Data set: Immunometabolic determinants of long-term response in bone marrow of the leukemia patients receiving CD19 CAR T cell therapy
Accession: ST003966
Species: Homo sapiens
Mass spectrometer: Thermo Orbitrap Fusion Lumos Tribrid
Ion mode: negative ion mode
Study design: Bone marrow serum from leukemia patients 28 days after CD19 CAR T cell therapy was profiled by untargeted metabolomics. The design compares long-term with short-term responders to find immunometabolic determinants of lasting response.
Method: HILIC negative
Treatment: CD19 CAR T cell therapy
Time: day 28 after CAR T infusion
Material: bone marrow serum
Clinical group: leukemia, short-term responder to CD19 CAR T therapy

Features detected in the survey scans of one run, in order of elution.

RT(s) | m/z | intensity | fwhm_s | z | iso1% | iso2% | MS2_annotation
436 | 306.2010 | 5.7e6 | 2 | 1 | 12 | - |
436 | 241.0929 | 2.1e6 | 3 | 1 | 9 | - |
436 | 163.0612 | 1.7e6 | 3 | 1 | 6 | - |
436 | 296.1352 | 1.5e6 | 4 | 1 | 11 | - | C11H22NO8-
437 | 206.1249 | 1.4e7 | 3 | 1 | 7 | 1 |
437 | 370.1312 | 2.8e6 | 3 | 1 | 11 | - |
437 | 288.1281 | 2.4e6 | 3 | 1 | 10 | - |
437 | 452.1347 | 2.2e6 | 3 | 1 | 13 | - |
437 | 198.0747 | 1.8e6 | 4 | 1 | 8 | - |
437 | 127.0012 | 1.5e6 | 2 | - | - | - |
438 | 239.0773 | 2.5e6 | 13 | - | - | - | C8H15O8-
438 | 156.0527 | 1.4e6 | 3 | - | - | - |
439 | 179.0562 | 1.6e7 | 13 | - | - | - |
439 | 321.0804 | 1.3e6 | 9 | 1 | 10 | - |
439 | 124.1221 | 6.1e6 | 3 | - | - | - |
439 | 171.0275 | 1.8e6 | 8 | - | - | - | C5H8NaO5-
439 | 141.0077 | 1.6e6 | 3 | - | - | - |
441 | 127.0013 | 2.8e6 | 6 | 1 | 4 | - |
441 | 373.0106 | 1.4e6 | 6 | - | - | - |
441 | 141.0168 | 6.3e8 | 8 | 1 | 4 | 1 |
441 | 89.0246 | 7.6e6 | 3 | - | - | - | C3H5O3-
441 | 224.0234 | 6.6e6 | 7 | - | - | - |
441 | 291.0076 | 1.6e6 | 6 | - | - | - |
442 | 715.0395 | 9.8e6 | 5 | 1 | 21 | 6 |
442 | 182.0319 | 8.7e6 | 2 | - | - | - | C5H4N5O3-
442 | 797.0425 | 2.5e6 | 5 | 1 | 24 | - |
442 | 139.0264 | 1.4e6 | 2 | - | - | - |
442 | 305.0231 | 2.2e8 | 7 | 1 | 9 | 2 |
442 | 387.0262 | 1.7e8 | 6 | 1 | 11 | 2 |
442 | 469.0293 | 8.7e7 | 6 | 1 | 13 | 3 |
442 | 551.0326 | 4.1e7 | 6 | 1 | 16 | 4 |
442 | 633.0363 | 1.8e7 | 5 | 1 | 19 | 5 |
443 | 223.0200 | 9.4e7 | 7 | - | - | - |
443 | 141.0221 | 1.2e7 | 3 | 1 | 2 | - |
443 | 141.0234 | 6.5e6 | 3 | 1 | 4 | - |
443 | 141.0253 | 3.1e6 | 3 | 1 | 9 | - |
443 | 124.0074 | 2.5e6 | 2 | - | - | - | C2H7NO3S [M-H]-
443 | 141.0278 | 1.6e6 | 5 | - | - | - |
443 | 225.0244 | 1.2e6 | 7 | - | - | - |
444 | 238.0932 | 1.2e6 | 5 | - | - | - | C8H16NO7-
444 | 119.0350 | 3.0e6 | 5 | - | - | - |
445 | 141.0106 | 2.2e6 | 3 | - | - | - |
446 | 89.0244 | 7.8e6 | 12 | - | - | - | C3H5O3-
446 | 124.1219 | 2.6e6 | 5 | - | - | - |
447 | 101.0244 | 1.3e6 | 5 | - | - | - |
448 | 210.0383 | 1.7e6 | 3 | 1 | 8 | - |
449 | 128.0353 | 3.6e6 | 3 | 1 | 6 | - | C5H6NO3-
449 | 124.1219 | 2.4e6 | 3 | - | - | - |
450 | 121.0444 | 6.5e7 | 2 | 1 | 4 | 1 |
450 | 77.0546 | 6.5e6 | 2 | - | - | - |
450 | 225.0294 | 6.2e6 | 3 | 1 | 6 | 1 |
450 | 265.0780 | 4.8e6 | 2 | - | - | - |
450 | 307.0324 | 3.2e6 | 3 | 1 | 11 | - |
450 | 203.0475 | 3.2e6 | 3 | 1 | 6 | 1 |
450 | 309.0420 | 2.6e6 | 2 | 1 | 7 | - |
450 | 287.0600 | 1.8e6 | 2 | - | - | - |
450 | 120.0383 | 1.3e6 | 2 | - | - | - |
450 | 102.0276 | 1.1e6 | 2 | - | - | - |
450 | 117.0194 | 1.1e6 | 3 | - | - | - | C4H5O4-
453 | 387.0262 | 8.1e6 | 5 | - | - | - |
453 | 469.0295 | 3.3e6 | 4 | 1 | 14 | - |
453 | 551.0329 | 1.5e6 | 4 | 1 | 16 | - |
454 | 119.0170 | 1.5e6 | 14 | - | - | - |
456 | 121.0444 | 1.8e7 | 2 | 1 | 5 | 1 |
456 | 112.9857 | 3.9e6 | 2 | - | - | - |
456 | 225.0294 | 2.9e6 | 3 | 1 | 7 | - |
456 | 124.1219 | 2.0e6 | 7 | - | - | - |
456 | 77.0546 | 1.9e6 | 2 | 1 | 4 | - |
456 | 307.0324 | 1.8e6 | 3 | 1 | 10 | - |
456 | 117.0193 | 1.6e6 | 3 | 1 | 5 | - | C4H5O4-
456 | 203.0475 | 1.2e6 | 3 | 1 | 7 | - |
458 | 221.0307 | 2.1e6 | 8 | - | - | - |
460 | 124.1219 | 1.5e6 | 22 | - | - | - |
472 | 112.9856 | 5.1e6 | 16 | - | - | - |
477 | 130.0509 | 6.7e6 | 4 | 1 | 6 | 1 | C5H8NO3-
477 | 220.1190 | 2.2e6 | 4 | 1 | 9 | 1 |
477 | 146.0822 | 1.7e6 | 4 | 1 | 6 | - | C6H12NO3-
477 | 212.0540 | 1.2e6 | 5 | 1 | 8 | - |
479 | 88.0404 | 1.5e7 | 4 | 1 | 0 | - | C3H6NO2-
479 | 119.0170 | 2.2e6 | 7 | 1 | 3 | 3 |
479 | 287.9942 | 2.0e6 | 7 | 1 | 13 | 2 |
479 | 170.0435 | 1.7e6 | 5 | 1 | 5 | - |
480 | 172.9579 | 2.2e6 | 14 | - | - | - |
480 | 89.0244 | 4.8e6 | 19 | - | - | - | C3H5O3-
480 | 124.1220 | 1.2e6 | 3 | - | - | - |
482 | 283.1135 | 3.5e6 | 3 | 1 | 8 | 1 |
482 | 212.0652 | 1.9e6 | 5 | 1 | 7 | - |
482 | 130.0621 | 1.2e6 | 4 | 1 | 5 | - | C4H8N3O2-
489 | 200.0541 | 2.1e6 | 10 | 1 | 6 | 2 |
490 | 118.0509 | 2.1e7 | 5 | 1 | 0 | 1 |
490 | 259.0911 | 8.9e6 | 5 | 1 | 9 | 1 |
490 | 74.0247 | 2.7e6 | 5 | 1 | 2 | - |
491 | 292.0162 | 2.1e6 | 6 | 1 | 9 | 8 |
492 | 127.0513 | 2.9e6 | 3 | 1 | 6 | - | C5H7N2O2-
492 | 268.0915 | 1.5e6 | 3 | 1 | 10 | - |
498 | 74.0247 | 4.3e6 | 4 | 1 | 3 | - |
498 | 172.9579 | 3.3e6 | 11 | - | - | - |
498 | 156.0278 | 1.1e6 | 5 | 1 | 5 | - | C4H7NNaO4-
499 | 351.1111 | 2.5e6 | 3 | 2 | 36 | - |
502 | 232.9247 | 1.3e6 | 27 | - | - | - |
505 | 112.9858 | 6.1e6 | 2 | - | - | - |
507 | 227.0650 | 1.9e6 | 3 | 1 | 7 | - |
508 | 242.0799 | 2.2e6 | 3 | 1 | 7 | - | C7H17NO6P-
508 | 316.1167 | 1.7e6 | 3 | 1 | 11 | 2 | C10H23NO8P-
509 | 145.0617 | 1.0e8 | 4 | 1 | 5 | 1 | C5H9N2O3-
509 | 127.0513 | 7.3e6 | 4 | 1 | 6 | - | C5H7N2O2-
509 | 402.1648 | 3.2e6 | 2 | 1 | 14 | 2 |
509 | 128.0353 | 2.7e6 | 4 | 1 | 5 | - | C5H6NO3-
510 | 313.1131 | 1.1e7 | 5 | 1 | 11 | 1 | C10H18N4NaO6-
510 | 481.1645 | 1.5e6 | 5 | 1 | 18 | 3 |
513 | 104.0353 | 1.9e7 | 4 | 1 | 3 | 1 | C3H7NO3 [M-H]-
513 | 272.0864 | 4.3e6 | 4 | 1 | 9 | 1 |
513 | 74.0247 | 2.2e6 | 4 | 1 | 2 | - |
513 | 231.0598 | 3.3e6 | 3 | 1 | 7 | 1 |
513 | 278.0004 | 1.6e6 | 4 | - | - | - |
517 | 131.0462 | 1.3e7 | 3 | 1 | 5 | 1 |
517 | 285.0816 | 2.5e6 | 3 | 1 | 8 | 1 |
517 | 113.0356 | 2.0e6 | 3 | 1 | 4 | - |
517 | 179.0561 | 5.4e6 | 3 | 1 | 6 | 1 |
517 | 239.0772 | 3.9e6 | 3 | 1 | 8 | 2 |
517 | 215.0327 | 1.7e6 | 4 | 1 | 6 | 30 |
517 | 213.0493 | 1.2e6 | 4 | 1 | 6 | - |
520 | 214.0486 | 2.8e6 | 2 | 1 | 6 | - | C5H13NO6P-
521 | 174.0884 | 8.5e6 | 3 | 1 | 7 | - |
521 | 131.0825 | 7.8e6 | 3 | 1 | 6 | - | C5H11N2O2-
521 | 371.1661 | 1.8e6 | 2 | 1 | 12 | - | C12H24N6NaO6-
521 | 256.0915 | 1.6e6 | 4 | 1 | 8 | - |
524 | 172.9579 | 2.1e6 | 8 | - | - | - |
524 | 232.9247 | 1.4e6 | 7 | - | - | - |
526 | 112.9856 | 6.8e6 | 23 | 1 | 2 | - |
529 | 269.0019 | 1.2e6 | 3 | - | - | - |
529 | 101.0244 | 5.1e6 | 5 | 1 | 5 | 1 | C4H5O3-
533 | 168.0778 | 1.9e6 | 6 | 1 | 8 | 1 | C7H10N3O2-
533 | 154.0622 | 5.2e6 | 6 | 1 | 7 | 1 | C6H8N3O2-
533 | 172.9579 | 1.5e6 | 6 | - | - | - |
537 | 146.0458 | 2.9e7 | 2 | 1 | 6 | 1 | C5H8NO4-
537 | 128.0353 | 2.5e6 | 2 | 1 | 6 | - | C5H6NO3-
537 | 102.0560 | 2.3e6 | 2 | 1 | 5 | - | C4H8NO2-
537 | 244.0228 | 1.9e6 | 2 | - | - | - | C5H11NO8P-
537 | 266.0047 | 1.5e6 | 2 | - | - | - |
538 | 96.9696 | 2.3e7 | 6 | 1 | 0 | 1 |
538 | 78.9590 | 1.4e7 | 5 | 1 | 0 | 1 |
538 | 194.9466 | 1.4e7 | 4 | 1 | 0 | 2 |
538 | 176.9360 | 9.6e6 | 5 | 1 | 0 | 1 |
538 | 292.9236 | 3.0e6 | 4 | - | - | - |
539 | 135.0299 | 3.2e6 | 4 | 1 | 4 | - |
539 | 314.9056 | 1.6e6 | 6 | - | - | - |
539 | 216.9284 | 1.6e6 | 6 | - | - | - |
542 | 291.0835 | 7.6e6 | 2 | 1 | 11 | 2 | EDTA, C10H16N2O8 [M-H]-
542 | 132.0302 | 1.3e6 | 3 | 1 | 5 | - | C4H7NO4 [M-H]-
543 | 133.0142 | 1.9e6 | 9 | 1 | 5 | 1 | Malic acid, C4H6O5 [M-H]-
543 | 352.9967 | 4.4e6 | 3 | 1 | 11 | 54 |
543 | 356.9926 | 1.6e6 | 3 | 1 | 10 | - |
547 | 89.0246 | 4.1e6 | 2 | - | - | - | C3H5O3-
549 | 89.0244 | 4.7e6 | 4 | - | - | - | C3H5O3-
550 | 274.1045 | 2.4e6 | 3 | 1 | 10 | - | C10H16N3O6-
552 | 89.0245 | 4.0e6 | 3 | - | - | - | C3H5O3-
555 | 343.9949 | 3.8e8 | 18 | 1 | 14 | 2 |
555 | 342.0005 | 2.5e7 | 18 | 1 | 10 | - |
555 | 300.0051 | 7.2e6 | 18 | 1 | 9 | 1 |
555 | 173.1044 | 3.9e6 | 4 | 1 | 7 | - | C6H13N4O2-
555 | 112.9372 | 2.5e6 | 3 | - | - | - |
557 | 195.0448 | 3.1e7 | 7 | 1 | 7 | 2 |
557 | 145.0983 | 7.8e6 | 4 | - | - | - |
557 | 347.0021 | 2.0e6 | 15 | - | - | - |
558 | 191.0198 | 1.4e7 | 8 | 1 | 7 | 2 | Citric acid, C6H8O7 [M-H]-
558 | 96.9601 | 3.2e7 | 2 | - | - | - |
558 | 194.9276 | 5.6e6 | 2 | - | - | - |
558 | 98.9559 | 1.5e6 | 3 | - | - | - |
559 | 96.9602 | 3.4e7 | 2 | - | - | - |
559 | 389.0510 | 3.7e6 | 3 | 1 | 10 | - |
559 | 411.0206 | 1.2e6 | 3 | 1 | 22 | 13 |
559 | 131.0826 | 2.0e6 | 5 | 1 | 7 | - | C5H11N2O2-
560 | 313.0530 | 4.3e7 | 4 | 1 | 23 | 13 |
560 | 344.0048 | 2.5e6 | 8 | - | - | - |
562 | 291.0834 | 5.3e7 | 2 | 1 | 10 | 2 |
562 | 329.0305 | 6.4e7 | 2 | 1 | 11 | 1 |
562 | 164.0116 | 3.0e6 | 2 | - | - | - |
562 | 333.0236 | 1.3e6 | 2 | - | - | - |
563 | 96.9603 | 1.1e6 | 3 | - | - | - |
565 | 239.0166 | 6.7e6 | 4 | 1 | 6 | 9 | Cystine, C6H12N2O4S2 [M-H]-
565 | 296.0381 | 5.7e6 | 3 | 1 | 8 | 9 | C8H14N3O5S2-
567 | 89.0246 | 3.8e6 | 2 | - | - | - | C3H5O3-
571 | 112.9856 | 4.2e6 | 5 | - | - | - |
576 | 112.9856 | 4.1e6 | 6 | - | - | - |
578 | 89.0246 | 4.2e6 | 2 | - | - | - | C3H5O3-
579 | 112.9856 | 3.6e6 | 6 | - | - | - |
582 | 201.0255 | 8.6e6 | 29 | 1 | 24 | 13 |
583 | 359.0149 | 1.7e6 | 20 | 1 | 22 | - |
584 | 112.9858 | 2.6e6 | 2 | - | - | - |
586 | 89.0246 | 3.7e6 | 2 | - | - | - | C3H5O3-
591 | 112.9856 | 3.6e6 | 7 | - | - | - |
599 | 112.9858 | 3.1e6 | 2 | - | - | - |
602 | 89.0244 | 4.1e6 | 11 | - | - | - | C3H5O3-
604 | 89.0244 | 4.1e6 | 8 | - | - | - | C3H5O3-
608 | 112.9858 | 2.8e6 | 2 | - | - | - |
611 | 217.0029 | 4.5e7 | 30 | 1 | 7 | 1 |
611 | 374.9923 | 7.0e6 | 27 | 1 | 11 | 1 |
612 | 232.9754 | 1.8e6 | 120 | - | - | - |
615 | 112.9858 | 2.8e6 | 2 | - | - | - |
